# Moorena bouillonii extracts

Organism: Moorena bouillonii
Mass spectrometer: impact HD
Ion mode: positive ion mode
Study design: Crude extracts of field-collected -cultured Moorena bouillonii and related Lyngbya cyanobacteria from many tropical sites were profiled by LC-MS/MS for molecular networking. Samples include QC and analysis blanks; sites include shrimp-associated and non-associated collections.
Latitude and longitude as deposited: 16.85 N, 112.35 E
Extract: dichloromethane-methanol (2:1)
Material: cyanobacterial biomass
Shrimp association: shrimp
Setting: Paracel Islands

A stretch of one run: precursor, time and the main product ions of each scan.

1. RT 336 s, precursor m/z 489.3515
105.0423 / 2; 193.1009 / 51; 194.1049 / 5; 209.0981 / 2; 235.0800 / 6; 237.0942 / 4; 392.3443 / 2; 428.3261 / 2; 487.3387 / 9; 489.3518 / 100

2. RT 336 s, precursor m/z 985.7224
448.3351 / 2; 451.3492 / 4; 452.3528 / 2; 473.3320 / 2; 489.3505 / 2; 517.3560 / 2; 535.3726 / 6; 536.3741 / 2; 983.7075 / 22; 985.7228 / 100

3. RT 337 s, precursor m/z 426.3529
102.0623 / 5; 144.0784 / 3; 162.0909 / 9; 352.3129 / 3; 366.3286 / 100; 367.3321 / 30; 368.3353 / 4; 394.3248 / 39; 395.3283 / 11; 426.3515 / 4

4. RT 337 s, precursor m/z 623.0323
393.9637 / 18; 413.9703 / 12; 415.9663 / 13; 455.9829 / 19; 475.9902 / 19; 477.9863 / 31; 540.0041 / 87; 541.0071 / 10; 558.0148 / 28; 623.0318 / 100

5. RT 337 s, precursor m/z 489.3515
193.1014 / 53; 194.1035 / 6; 235.0807 / 11; 237.0956 / 4; 392.3456 / 8; 428.3251 / 16; 430.3228 / 4; 456.3199 / 5; 487.3352 / 14; 489.3515 / 100

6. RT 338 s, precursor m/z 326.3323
88.0446 / 3; 102.0626 / 3; 116.0800 / 1; 144.1146 / 1; 158.1317 / 2; 172.1487 / 1; 256.2498 / 48; 257.2532 / 8; 258.2565 / 1; 326.3321 / 100

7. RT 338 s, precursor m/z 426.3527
102.0626 / 4; 144.0783 / 3; 162.0907 / 8; 352.3124 / 3; 366.3289 / 100; 367.3323 / 29; 368.3356 / 3; 394.3250 / 37; 395.3285 / 11; 426.3527 / 4

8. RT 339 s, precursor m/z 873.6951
366.3292 / 50; 367.3326 / 13; 368.3357 / 2; 448.3354 / 100; 449.3386 / 29; 450.3413 / 4

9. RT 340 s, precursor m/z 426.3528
102.0625 / 5; 144.0783 / 4; 162.0909 / 8; 352.3128 / 3; 366.3291 / 100; 367.3325 / 29; 368.3349 / 4; 394.3253 / 36; 395.3285 / 11; 426.3522 / 3

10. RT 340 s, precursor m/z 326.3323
88.0448 / 3; 102.0626 / 2; 116.0794 / 1; 144.1150 / 1; 158.1321 / 2; 172.1489 / 1; 256.2497 / 46; 257.2529 / 7; 258.2553 / 1; 326.3319 / 100

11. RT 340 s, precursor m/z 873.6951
366.3291 / 51; 367.3327 / 13; 368.3358 / 2; 448.3352 / 100; 449.3387 / 28; 450.3416 / 4

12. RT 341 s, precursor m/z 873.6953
366.3292 / 52; 367.3327 / 12; 368.3357 / 2; 448.3353 / 100; 449.3388 / 28; 450.3417 / 4

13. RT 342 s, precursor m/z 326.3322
88.0446 / 3; 102.0626 / 3; 116.0796 / 1; 144.1150 / 1; 158.1323 / 2; 172.1485 / 1; 256.2498 / 45; 257.2531 / 7; 258.2566 / 1; 326.3321 / 100

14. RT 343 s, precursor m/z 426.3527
102.0625 / 5; 144.0785 / 4; 162.0911 / 8; 352.3130 / 3; 366.3292 / 100; 367.3326 / 29; 368.3355 / 4; 394.3253 / 36; 395.3289 / 11; 426.3523 / 4

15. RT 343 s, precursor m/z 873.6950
366.3293 / 52; 367.3326 / 13; 368.3354 / 2; 448.3353 / 100; 449.3389 / 29; 450.3420 / 4

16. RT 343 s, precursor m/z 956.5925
366.3276 / 16; 448.3346 / 35; 451.3498 / 16; 489.3264 / 27; 491.3410 / 28; 592.4290 / 30; 688.4532 / 27; 938.5787 / 20; 940.5759 / 17; 956.5919 / 100

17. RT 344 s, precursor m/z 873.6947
366.3291 / 56; 367.3326 / 14; 368.3360 / 2; 448.3352 / 100; 449.3387 / 28; 450.3412 / 4

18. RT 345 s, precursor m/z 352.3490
71.0523 / 5; 88.0808 / 14; 142.0994 / 5; 156.1162 / 17; 170.1335 / 13; 184.1504 / 13; 198.1675 / 9; 212.1842 / 7; 282.2657 / 5; 352.3487 / 100

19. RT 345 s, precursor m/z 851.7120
162.0906 / 10; 366.3290 / 100; 367.3320 / 28; 368.3371 / 4; 394.3250 / 36; 395.3293 / 10; 426.3521 / 53; 427.3557 / 16; 428.3593 / 3; 448.3346 / 7

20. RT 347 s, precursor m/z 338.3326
88.0447 / 3; 102.0619 / 2; 116.0796 / 1; 134.0706 / 3; 144.1160 / 1; 256.2494 / 100; 257.2534 / 16; 270.2666 / 3; 336.3168 / 2; 338.3324 / 20

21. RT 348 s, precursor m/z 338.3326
88.0447 / 3; 102.0621 / 4; 105.0409 / 2; 134.0713 / 13; 256.2502 / 100; 257.2545 / 14; 266.2333 / 2; 270.2657 / 7; 336.3170 / 5; 338.3325 / 20

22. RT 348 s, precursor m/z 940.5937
376.2406 / 4; 451.3477 / 4; 473.3318 / 5; 489.3287 / 12; 902.6104 / 3; 904.6182 / 14; 905.6241 / 7; 906.6221 / 4; 938.5805 / 43; 940.5931 / 100

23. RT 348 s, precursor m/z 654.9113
100.0828 / 22; 116.0433 / 20; 132.0767 / 13; 170.1330 / 100; 243.1548 / 14; 256.1772 / 26; 383.2814 / 49; 384.2843 / 13; 438.3276 / 14; 653.3064 / 17

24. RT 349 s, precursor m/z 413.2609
88.0458 / 11; 116.0437 / 21; 148.0733 / 30; 188.9969 / 16; 301.1301 / 57; 378.3658 / 48; 379.3703 / 16; 380.3103 / 36; 381.3079 / 13; 413.2603 / 100

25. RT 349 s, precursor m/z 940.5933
376.2408 / 3; 473.3307 / 7; 489.3267 / 12; 902.6113 / 5; 904.6166 / 12; 905.6233 / 6; 906.6228 / 6; 937.6307 / 6; 938.5801 / 55; 940.5901 / 100

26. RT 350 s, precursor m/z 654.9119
100.0833 / 23; 116.0439 / 22; 170.1327 / 100; 171.1363 / 12; 243.1543 / 15; 256.1779 / 19; 383.2831 / 57; 384.2854 / 20; 438.3269 / 14; 653.3225 / 14

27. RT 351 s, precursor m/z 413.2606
105.0401 / 3; 170.9848 / 11; 182.1335 / 2; 188.9964 / 27; 189.9989 / 2; 301.1284 / 54; 302.1327 / 9; 378.3687 / 4; 411.3207 / 3; 413.2603 / 100

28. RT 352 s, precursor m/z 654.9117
100.0826 / 27; 116.0439 / 22; 132.0774 / 13; 156.0798 / 12; 170.1331 / 100; 243.1551 / 16; 256.1767 / 23; 383.2827 / 53; 384.2853 / 20; 438.3282 / 14

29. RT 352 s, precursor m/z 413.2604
95.0555 / 2; 145.0774 / 2; 170.9843 / 8; 188.9968 / 25; 189.9984 / 2; 301.1294 / 58; 302.1322 / 10; 303.1359 / 2; 411.3341 / 3; 413.2595 / 100

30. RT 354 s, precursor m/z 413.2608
109.0717 / 2; 170.9848 / 9; 188.9969 / 28; 190.0007 / 2; 301.1297 / 62; 302.1319 / 10; 303.1315 / 1; 319.1411 / 1; 411.3336 / 2; 413.2600 / 100
